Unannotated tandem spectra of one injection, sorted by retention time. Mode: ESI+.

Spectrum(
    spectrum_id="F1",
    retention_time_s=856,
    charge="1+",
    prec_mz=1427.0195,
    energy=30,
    mz=[329.7828, 379.7056, 1368.5342],
    i=[100, 87, 99]
)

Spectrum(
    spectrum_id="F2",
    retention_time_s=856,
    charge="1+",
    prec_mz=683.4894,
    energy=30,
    mz=[163.1671, 319.6955, 324.3625, 440.2051, 441.2111, 442.2145, 478.4954, 496.2703, 497.2722, 498.2753, 552.3298, 553.3334, 554.3386, 608.3964, 609.3975, 610.3990, 665.4676, 666.4645],
    i=[4, 5, 5, 10, 17, 7, 5, 41, 79, 75, 24, 85, 90, 7, 47, 100, 8, 46]
)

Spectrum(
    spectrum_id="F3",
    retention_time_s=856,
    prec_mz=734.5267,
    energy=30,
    mz=[113.0356, 184.0730, 427.0188, 565.5201],
    i=[55, 79, 49, 100]
)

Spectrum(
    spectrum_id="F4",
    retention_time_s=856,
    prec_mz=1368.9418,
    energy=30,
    mz=[189.2046, 439.2003, 495.2667, 496.2773, 496.9236, 497.0927, 551.3277, 552.3239, 607.3932, 608.3951, 663.4534, 983.1223],
    i=[7, 8, 76, 9, 8, 8, 96, 9, 100, 16, 92, 7]
)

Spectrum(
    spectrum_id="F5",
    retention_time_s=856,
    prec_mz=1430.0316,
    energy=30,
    mz=[279.2487, 341.3046, 563.4279, 627.5374, 685.4423, 1292.0637, 1341.4668],
    i=[26, 40, 25, 100, 53, 25, 28]
)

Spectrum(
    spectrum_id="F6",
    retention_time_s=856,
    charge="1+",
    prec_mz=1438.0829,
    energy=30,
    mz=[184.0729, 210.2223, 577.5148, 578.5215],
    i=[100, 8, 10, 15]
)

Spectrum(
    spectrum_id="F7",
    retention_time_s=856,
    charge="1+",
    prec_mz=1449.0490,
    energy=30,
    mz=[184.0727, 270.1772, 407.6514, 407.8828, 1238.3759, 1260.9639],
    i=[100, 15, 17, 15, 17, 16]
)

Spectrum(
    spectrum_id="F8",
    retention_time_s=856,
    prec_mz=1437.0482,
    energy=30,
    mz=[184.0733, 256.0084, 340.4193, 395.8333, 577.5179, 578.5219, 731.5112, 774.5856, 1093.0955],
    i=[95, 13, 11, 12, 100, 69, 12, 13, 14]
)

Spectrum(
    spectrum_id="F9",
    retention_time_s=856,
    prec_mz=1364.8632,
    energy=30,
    mz=[701.4166, 702.4143, 756.8906, 770.3713, 1001.2429],
    i=[100, 98, 23, 28, 23]
)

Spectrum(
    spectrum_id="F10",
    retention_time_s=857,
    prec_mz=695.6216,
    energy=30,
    mz=[356.3061, 496.2690, 551.3261, 552.3322, 608.3962],
    i=[29, 100, 29, 83, 79]
)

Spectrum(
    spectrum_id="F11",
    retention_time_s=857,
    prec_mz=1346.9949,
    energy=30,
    mz=[495.2665, 496.2688, 497.2717, 498.2781, 551.3285, 552.3317, 553.3355, 554.3388, 607.3882, 608.3935, 609.3972, 610.4030, 664.4582, 665.4592, 666.4655, 685.4352],
    i=[6, 10, 9, 5, 6, 11, 11, 6, 4, 12, 14, 8, 8, 10, 6, 100]
)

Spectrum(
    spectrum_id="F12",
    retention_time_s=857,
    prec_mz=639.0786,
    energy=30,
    mz=[225.9009, 335.1581, 355.2823, 364.2506],
    i=[100, 99, 89, 96]
)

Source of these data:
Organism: Caenorhabditis elegans
Acquired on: Thermo Orbitrap ID-X Tribrid
Time: day 1 adult
Genotype: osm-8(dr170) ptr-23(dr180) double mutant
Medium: NGM plates with OP50, 51 mM NaCl
Material: whole worms (day 1 adults)
Method: positive mode lipidomics, C18
Run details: sample source: C.Elegans tissue
Title: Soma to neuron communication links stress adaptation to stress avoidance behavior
